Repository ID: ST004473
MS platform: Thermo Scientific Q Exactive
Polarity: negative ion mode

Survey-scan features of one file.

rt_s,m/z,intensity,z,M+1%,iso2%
234,121.041,6.6e4,-,-,-
234,339.927,5.8e4,-,-,-
234,313.079,5.5e4,-,-,-
234,337.312,4.7e4,-,-,-
234,381.374,4.2e4,-,-,-
235,81.046,1.5e5,-,-,-
235,196.025,4.3e4,-,-,-
235,346.260,3.7e4,-,-,-
235,282.074,3.7e4,-,-,-
236,158.125,2.0e5,-,-,-
236,163.113,4.5e4,-,-,-
237,159.056,3.8e5,-,-,-
237,167.061,3.6e5,-,-,-
237,396.349,1.5e5,-,-,-
237,100.946,9.5e4,-,-,-
237,330.919,3.6e5,-,-,-
237,258.921,2.7e5,-,-,-
237,297.244,2.4e5,1,20,-
237,332.916,1.4e5,-,-,-
237,329.923,8.9e4,-,-,-
237,152.002,7.4e4,-,-,-
237,512.269,6.7e4,-,-,-
237,391.289,5.9e4,-,-,-
237,328.110,5.8e4,-,-,-
237,255.365,4.8e4,-,-,-
238,187.098,1.1e5,-,-,-
238,214.109,8.5e4,-,-,-
238,339.327,5.1e4,-,-,-
238,87.003,4.6e4,-,-,-
239,401.088,9.2e4,1,24,-
239,107.050,6.8e4,-,-,-
239,249.088,5.2e4,-,-,-
239,168.065,5.0e4,-,-,-
239,180.030,3.9e4,-,-,-
239,162.056,2.0e5,-,-,-
239,276.978,8.2e4,-,-,-
239,353.201,7.1e4,-,-,-
239,140.986,5.0e4,-,-,-
239,133.992,5.0e4,-,-,-
239,213.964,4.5e4,-,-,-
239,250.055,4.4e4,-,-,-
239,397.227,3.9e4,-,-,-
240,98.949,2.9e5,-,-,-
240,185.155,1.7e5,1,11,-
240,132.082,1.5e5,-,-,-
240,309.175,1.4e5,-,-,-
240,161.044,8.9e4,-,-,-
240,181.992,8.4e4,-,-,-
240,108.046,7.1e4,-,-,-
240,199.007,6.8e4,-,-,-
240,95.976,5.1e4,-,-,-
240,106.981,4.0e4,-,-,-
241,116.929,4.1e5,-,-,-
241,166.051,3.6e5,1,9,-
241,421.227,2.2e5,1,21,-
241,293.180,2.1e5,1,14,-
241,173.004,2.1e5,-,-,-
241,110.976,1.5e5,-,-,-
241,203.083,1.2e5,-,-,-
241,279.164,9.8e4,-,-,-
241,108.022,9.0e4,-,-,-
241,191.980,8.6e4,-,-,-
241,135.945,8.2e4,-,-,-
241,143.062,7.0e4,-,-,-
241,241.039,6.4e4,-,-,-
241,96.960,6.3e4,-,-,-
241,161.036,6.2e4,-,-,-
241,300.115,6.0e4,-,-,-
241,337.206,5.6e4,-,-,-
241,150.056,5.6e4,-,-,-
241,243.054,5.4e4,-,-,-
241,321.211,5.1e4,-,-,-
241,168.030,5.0e4,-,-,-
241,185.028,4.7e4,-,-,-
241,358.083,4.3e4,-,-,-
241,307.195,4.0e4,-,-,-
241,207.012,3.8e4,-,-,-
241,180.034,3.7e4,-,-,-
241,393.278,3.3e5,1,25,30
241,327.077,2.7e5,1,10,-
241,365.247,2.4e5,1,18,49
241,136.040,1.5e5,-,-,-
241,84.009,1.4e5,-,-,-
241,248.080,1.3e5,-,-,-
241,248.034,9.3e4,-,-,-
241,295.228,8.3e4,-,-,-
241,99.009,8.3e4,-,-,-
241,329.153,7.7e4,-,-,-
241,131.071,7.6e4,-,-,-
241,147.012,7.4e4,-,-,-
241,158.028,6.6e4,-,-,-
241,172.142,6.4e4,-,-,-
241,167.035,5.9e4,-,-,-
241,170.051,5.1e4,-,-,-
241,201.104,4.8e4,-,-,-
241,463.283,4.6e4,-,-,-
241,124.984,4.6e4,-,-,-
241,185.039,3.7e4,-,-,-
241,141.046,3.7e4,-,-,-
243,171.056,4.3e5,1,10,-
243,217.062,3.7e5,-,-,-
243,173.072,2.7e5,-,-,-
243,97.965,1.4e5,-,-,-
243,369.069,1.4e5,-,-,-
243,131.038,1.2e5,-,-,-
243,372.304,1.1e5,-,-,-
243,144.035,1.1e5,-,-,-
243,289.102,9.4e4,-,-,-
243,291.210,9.2e4,-,-,-
243,319.241,8.7e4,-,-,-
243,212.129,8.1e4,-,-,-
243,146.032,8.0e4,-,-,-
243,200.093,7.5e4,-,-,-
243,175.001,7.4e4,-,-,-
243,254.071,7.3e4,-,-,-
243,117.983,6.7e4,-,-,-
243,237.044,5.9e4,-,-,-
243,253.145,5.5e4,-,-,-
243,241.181,5.3e4,-,-,-
243,252.039,4.8e4,-,-,-
243,267.197,4.4e4,-,-,-
243,189.067,3.9e4,-,-,-
244,254.023,4.1e5,-,-,-
244,255.055,3.8e5,-,-,-
244,146.061,3.8e5,-,-,-
244,93.035,2.6e5,-,-,-
244,162.020,2.2e5,-,-,-
244,233.003,1.9e5,-,-,-
244,229.044,1.7e5,-,-,-
244,165.019,1.6e5,-,-,-
244,257.052,1.1e5,-,-,-
244,592.365,9.8e4,-,-,-
244,409.093,9.7e4,-,-,-
244,149.061,9.2e4,-,-,-
244,299.260,9.1e4,-,-,-
244,227.166,5.3e4,-,-,-
244,118.066,4.8e4,-,-,-
246,329.483,4.2e5,-,-,-
246,248.980,4.1e5,-,-,-
246,123.949,3.4e5,-,-,-
246,301.983,3.2e5,-,-,-
246,125.946,3.2e5,-,-,-
246,219.078,3.0e5,-,-,-
246,328.485,2.9e5,-,-,-
246,330.482,2.9e5,-,-,-
246,762.509,2.8e5,1,45,-
246,164.035,2.8e5,-,-,-
246,303.980,2.7e5,-,-,-
246,116.051,2.6e5,-,-,-
246,241.031,2.5e5,-,-,-
246,195.089,2.3e5,-,-,-
246,199.970,2.3e5,-,-,-
246,356.984,2.3e5,-,-,-
246,250.977,2.2e5,-,-,-
246,283.097,2.2e5,-,-,-
246,246.983,2.1e5,-,-,-
246,462.990,2.1e5,1,38,76
246,738.509,2.1e5,1,48,-
246,355.985,2.0e5,-,-,-
246,106.923,1.9e5,-,-,-
246,108.920,1.8e5,-,-,-
246,354.987,1.8e5,-,-,-
246,217.043,1.7e5,-,-,-
246,327.486,1.6e5,-,-,-
246,460.993,1.5e5,-,-,-
246,331.480,1.5e5,-,-,-
246,299.986,1.5e5,-,-,-
246,271.228,1.3e5,-,-,-
246,156.030,1.3e5,-,-,-
246,357.982,1.2e5,-,-,-
246,91.967,1.1e5,-,-,-
246,188.036,1.1e5,-,-,-
246,305.977,1.1e5,-,-,-
246,127.944,9.4e4,-,-,-
246,124.040,9.3e4,-,-,-
246,313.095,8.8e4,-,-,-
246,154.051,8.6e4,-,-,-
246,243.028,8.5e4,-,-,-
246,409.987,8.2e4,-,-,-
246,144.111,7.6e4,-,-,-
246,515.993,7.5e4,-,-,-
246,252.974,7.5e4,-,-,-
246,213.150,7.3e4,-,-,-
246,358.981,7.2e4,-,-,-
246,332.479,7.2e4,-,-,-
246,165.056,7.1e4,-,-,-
246,407.990,6.9e4,-,-,-
246,517.990,6.8e4,-,-,-
246,110.917,6.8e4,-,-,-
246,466.984,6.5e4,-,-,-
246,178.950,6.0e4,-,-,-
246,283.192,5.9e4,-,-,-
246,185.118,5.8e4,-,-,-
246,791.544,5.4e4,-,-,-
246,199.134,5.4e4,-,-,-
246,176.953,5.2e4,-,-,-
246,209.046,5.0e4,-,-,-
246,458.996,4.7e4,-,-,-
246,311.223,4.5e4,-,-,-
246,411.984,4.1e4,-,-,-
